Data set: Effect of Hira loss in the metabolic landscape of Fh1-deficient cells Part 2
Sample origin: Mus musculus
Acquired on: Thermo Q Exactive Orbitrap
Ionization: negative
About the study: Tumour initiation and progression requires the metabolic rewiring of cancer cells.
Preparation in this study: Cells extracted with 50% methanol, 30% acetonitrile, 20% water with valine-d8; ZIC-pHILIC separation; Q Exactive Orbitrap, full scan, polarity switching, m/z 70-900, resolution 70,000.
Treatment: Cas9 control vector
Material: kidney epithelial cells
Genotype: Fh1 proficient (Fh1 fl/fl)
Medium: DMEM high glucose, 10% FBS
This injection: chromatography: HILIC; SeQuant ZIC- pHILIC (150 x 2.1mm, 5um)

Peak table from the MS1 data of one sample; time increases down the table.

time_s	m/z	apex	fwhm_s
712	103.040	3.0e5	13
712	371.015	2.9e5	5
712	266.958	2.6e5	6
712	604.131	2.2e5	11
712	632.152	1.5e5	11
712	401.016	1.1e5	6
712	399.010	1.1e5	4
712	219.186	1.1e5	43
712	154.975	9.7e4	5
712	676.064	9.2e4	10
712	136.040	8.8e4	40
712	241.217	8.5e4	8
713	654.084	4.2e5	10
713	103.004	3.1e5	10
713	865.120	2.7e5	9
713	591.063	1.7e5	6
713	172.025	1.7e5	44
713	776.074	1.1e5	5
713	519.041	1.1e5	10
713	158.925	8.8e4	10
714	88.040	7.6e5	20
714	232.010	5.5e5	18
714	209.013	5.4e5	18
714	116.929	5.3e5	5
714	183.082	2.9e5	5
714	289.995	2.6e5	9
714	211.026	2.6e5	9
714	151.522	1.9e5	9
714	815.168	1.7e5	9
714	102.970	1.0e5	8
714	728.150	8.1e4	10
716	817.112	8.6e5	10
716	138.020	7.6e5	403
716	843.138	7.5e5	9
716	120.981	5.3e5	9
716	130.062	1.5e5	10
716	684.053	1.1e5	9
716	137.001	9.5e4	31
717	87.009	5.1e5	13
717	839.093	2.7e5	14
718	129.092	1.0e6	8
718	290.100	4.7e5	10
718	151.007	1.6e5	10
718	322.045	1.2e5	14
718	145.004	8.4e4	9
718	298.070	8.1e4	11
719	98.025	7.5e5	11
719	315.013	3.2e5	10
719	824.178	1.2e5	8
719	243.027	8.3e4	10
721	71.014	8.5e4	21
722	399.010	2.2e5	10
722	90.971	1.6e5	18
722	253.050	1.1e5	8
722	378.032	1.0e5	6
723	375.034	4.7e5	8
723	459.032	3.4e5	8
723	80.965	2.6e5	10
723	166.996	1.8e5	6
723	637.059	1.7e5	9
723	440.048	1.1e5	8
725	260.089	7.6e5	9
725	194.906	2.7e5	6
725	306.990	1.9e5	8
725	244.940	1.6e5	6
725	140.012	1.6e5	9
725	659.041	1.1e5	6
725	536.096	9.6e4	6
725	180.067	8.5e4	65
725	227.937	8.1e4	5
726	191.020	7.0e5	54
726	347.040	3.2e5	9
726	448.005	2.8e5	5
726	177.040	1.1e5	5
726	328.059	1.1e5	6
726	94.993	8.8e4	6
726	404.188	8.1e4	11
727	231.027	7.2e5	10
727	427.026	5.8e5	21
727	85.030	5.5e5	40
727	259.022	4.3e5	5
727	206.997	1.5e5	7
728	146.046	6.2e5	10
728	197.895	3.5e5	5
728	178.884	3.4e5	4
728	145.062	3.2e5	7
728	424.966	2.2e5	5
728	124.007	1.9e5	4
730	405.983	3.8e5	7
730	431.036	3.5e5	6
730	329.004	3.4e5	6
730	308.006	2.7e5	10
730	167.002	1.9e5	6
730	92.026	9.1e4	14
731	194.936	9.9e5	7
731	135.045	2.8e5	74
731	166.051	1.3e5	40
731	145.123	1.3e5	25
731	195.019	1.3e5	14
732	174.947	8.9e5	13
732	84.009	8.3e5	35
732	236.903	3.2e5	10
732	219.062	3.2e5	5
732	280.036	2.9e5	13
733	216.928	8.6e5	32
733	73.029	6.2e5	37
733	791.322	3.6e5	11
733	404.054	3.3e5	20
733	621.976	2.6e5	14
733	504.012	2.6e5	42
733	199.969	1.8e5	14
733	378.013	1.7e5	6
733	889.299	1.2e5	6
733	454.572	8.4e4	5
734	308.058	1.0e6	14
734	684.832	9.2e5	18
734	523.999	8.7e5	14
734	782.809	6.8e5	14
734	132.946	3.1e5	13
736	96.974	5.4e5	19
736	392.905	3.6e5	13
736	194.932	3.2e5	14
736	840.310	2.5e5	15
736	412.870	1.9e5	35
736	96.985	1.9e5	6
736	198.918	1.7e5	14
736	719.953	1.6e5	10
737	221.060	8.4e5	8
737	96.964	6.1e5	11
737	246.073	3.7e5	9
737	406.034	3.0e5	24
737	319.037	2.7e5	10
737	880.786	2.5e5	15
737	176.923	1.8e5	8
737	428.027	1.7e5	21
737	78.955	1.6e5	10
737	96.984	1.1e5	11
738	96.995	2.7e5	16
738	742.334	2.2e5	11
738	514.824	1.7e5	9
738	197.012	1.7e5	6
738	149.097	1.4e5	58
740	118.952	2.3e5	17
740	71.014	1.8e5	6
740	123.902	1.5e5	9
740	107.050	1.4e5	14
740	336.062	1.4e5	6
740	133.087	1.4e5	9
740	398.886	1.3e5	11
740	316.869	1.3e5	9
741	97.041	1.3e5	13
741	420.022	1.3e5	9
742	87.009	6.0e5	58
742	322.045	2.6e5	14
742	72.993	1.5e5	6
743	71.014	5.4e5	10
743	284.268	1.5e5	25
743	219.186	1.2e5	34
745	275.022	9.5e5	8
745	203.067	4.8e5	10
745	126.031	2.3e5	131
745	274.141	1.8e5	8
745	323.029	1.8e5	11
745	113.061	1.3e5	328
745	93.019	1.1e5	13
746	80.965	3.0e5	19
746	133.004	2.4e5	11
746	274.025	2.1e5	8
746	133.032	1.9e5	18
746	143.035	1.3e5	23
746	358.003	1.2e5	18
746	133.046	8.5e4	6
747	261.038	5.3e5	13
747	608.838	5.1e5	25
747	359.015	3.8e5	10
747	601.989	2.1e5	28
747	127.040	1.3e5	29
747	421.006	1.2e5	8
747	136.040	9.1e4	6
748	98.025	7.7e5	29
748	221.118	2.4e5	406
748	842.788	1.0e5	13
750	94.038	1.7e5	40
750	223.028	9.8e4	14
750	490.882	8.3e4	27
751	610.800	8.7e5	35
751	129.056	4.2e5	65
751	706.814	2.3e5	25
751	96.981	1.9e5	13
751	534.805	1.9e5	27
751	434.864	1.0e5	25
751	132.973	9.6e4	4
751	158.082	9.3e4	45
751	133.058	8.7e4	11
751	436.828	8.1e4	23
752	804.791	1.8e5	14
752	624.803	1.1e5	19
752	211.134	1.1e5	171
752	728.795	9.5e4	14
754	96.959	1.1e5	16
755	145.062	2.2e5	5
755	182.997	2.2e5	9
755	630.819	1.6e5	20
755	382.551	1.3e5	5
755	102.020	1.2e5	147
755	182.059	9.4e4	9
755	866.125	9.2e4	6
756	364.945	3.3e5	13
756	250.963	1.5e5	6
756	532.842	1.3e5	28
756	150.980	1.1e5	9
756	290.037	1.1e5	14
756	552.954	1.0e5	9
756	410.564	1.0e5	10
757	314.906	1.0e6	44
757	510.860	6.9e5	28
757	454.977	3.3e5	20
757	80.965	3.0e5	54
757	96.973	2.8e5	14
757	484.987	1.9e5	14
757	322.985	1.3e5	6
757	574.936	1.1e5	6
757	478.922	1.0e5	5
757	482.102	8.3e4	5
757	281.249	8.0e4	23
759	535.037	6.0e5	9
759	172.142	2.3e5	324
759	632.783	1.2e5	9
760	241.012	6.9e5	9
760	387.011	6.8e5	13
760	338.989	6.1e5	10
760	98.967	2.9e5	9
760	439.097	1.9e5	9
760	266.958	1.6e5	11
760	489.994	1.4e5	14
760	268.916	9.6e4	9
761	116.072	1.8e5	250
761	436.966	1.3e5	8
761	119.071	8.4e4	21
762	103.999	3.9e5	140
762	111.020	2.0e5	245
762	387.093	8.3e4	5
764	761.003	4.5e5	9
764	165.019	3.8e5	323
764	289.116	3.3e5	8
765	663.026	1.0e6	9
765	782.985	4.3e5	10
765	685.008	4.0e5	10
765	587.031	1.5e5	9
765	880.963	1.4e5	5
765	858.980	1.2e5	9
765	176.927	1.2e5	21
765	141.265	1.0e5	8
765	259.013	9.2e4	8
766	480.982	9.9e5	16
767	89.025	8.8e5	9
769	281.979	7.0e5	8
769	84.009	6.7e5	8
769	102.064	4.9e5	140
769	379.956	2.4e5	8
769	499.915	1.2e5	8
769	401.938	1.1e5	8
769	597.892	8.9e4	5
769	180.067	8.4e4	13
770	98.025	7.4e5	15
770	117.056	1.2e5	314
770	477.933	1.1e5	8
770	578.959	9.0e4	13
771	98.967	2.7e5	83
772	523.058	4.7e5	9
772	273.013	2.2e5	8
772	248.973	1.4e5	71
772	799.921	1.1e5	18
772	219.186	1.1e5	15
774	132.030	7.7e5	9
774	85.030	5.4e5	48
774	536.069	3.8e5	9
774	362.051	2.7e5	14
774	225.008	1.7e5	16
774	598.949	9.2e4	10
775	500.973	6.6e5	19
775	701.944	5.6e5	23
775	319.044	3.4e5	15
775	625.936	3.3e5	8
775	252.491	1.8e5	11
775	565.961	1.6e5	11
775	96.973	1.5e5	20
775	273.004	1.3e5	9
775	209.030	9.7e4	37
775	852.110	9.4e4	8
776	84.009	6.8e5	14
776	723.920	4.8e5	30
776	101.024	4.6e5	231
776	516.973	2.7e5	11
776	100.041	1.6e5	327
776	417.022	1.6e5	15
776	268.998	1.4e5	13
776	126.500	1.2e5	14
776	543.936	1.2e5	16
776	587.979	1.0e5	13
776	382.551	8.8e4	9
777	191.020	6.1e5	44
777	272.000	1.8e5	13
777	545.969	1.8e5	15
777	264.474	1.7e5	10
777	99.045	1.4e5	326
777	139.007	1.1e5	30
777	403.556	8.2e4	8
779	158.926	2.7e5	19
779	346.056	8.7e4	11
780	454.977	5.5e5	9
780	766.019	4.7e5	7
780	519.052	3.9e5	6
780	356.990	3.7e5	10
780	164.072	1.1e5	131
780	552.954	1.0e5	9
780	476.959	9.2e4	10
780	317.099	8.2e4	7
781	98.025	7.6e5	13
781	219.563	5.5e5	9
781	358.948	9.6e4	10
781	574.936	9.4e4	10
782	89.024	9.2e5	10
782	440.133	5.1e5	10
782	88.040	4.9e5	142
782	118.999	1.7e5	9
782	149.009	1.6e5	11
782	309.507	1.2e5	8
782	219.167	8.9e4	45
782	725.912	8.2e4	18
784	742.070	2.9e5	10
784	445.016	2.1e5	6
784	194.900	1.4e5	45
785	821.898	1.8e5	31
785	137.024	1.0e5	43
785	145.062	9.9e4	9
786	303.084	9.1e5	9
786	625.948	5.3e5	29
786	724.915	1.0e5	25
786	199.134	1.0e5	303
786	489.076	9.8e4	5
787	168.981	8.5e5	10
787	401.062	1.9e5	9
787	401.049	1.6e5	9
787	349.054	1.2e5	16
790	254.913	2.7e5	62
790	166.975	1.5e5	14
791	504.012	1.2e5	28
792	98.025	7.4e5	8
792	745.902	1.0e5	29
794	510.861	1.9e5	26
794	499.988	1.5e5	15
794	608.837	1.0e5	23
795	314.906	5.6e5	28
795	412.883	5.5e5	28
795	198.992	1.5e5	14
795	338.067	1.3e5	8
795	630.819	1.0e5	23
795	150.971	8.9e4	8
795	619.948	8.6e4	8
796	282.963	1.0e6	16
796	73.029	5.3e5	22
796	143.035	1.3e5	44
796	597.965	8.4e4	16
798	380.940	1.9e5	15
798	532.843	1.2e5	25
798	387.034	1.2e5	6
798	134.895	9.9e4	5
798	168.963	9.1e4	8
799	180.981	4.3e5	21
799	289.068	3.1e5	9
799	387.046	1.3e5	8
800	370.979	5.6e5	14
800	185.958	1.1e5	10
801	709.122	5.0e5	9
801	731.104	1.2e5	10
801	807.100	1.1e5	9
801	633.127	1.1e5	9
801	306.067	1.1e5	9
801	112.937	1.0e5	9
803	842.061	8.6e4	10
803	829.080	8.4e4	8
804	371.538	8.7e5	10
804	744.084	8.7e5	10
804	88.988	6.8e5	9
804	588.075	5.2e5	10
804	293.534	8.1e4	9
805	116.928	8.4e5	5
805	284.911	5.8e5	16
805	178.884	4.8e5	5
805	134.895	3.8e5	5
805	197.895	3.6e5	49
805	275.088	2.4e5	8
805	194.906	2.3e5	5
805	146.046	1.8e5	5
805	145.062	1.1e5	6
805	186.965	9.5e4	9
806	216.928	5.4e5	28
806	336.888	1.3e5	21
806	434.865	1.2e5	24
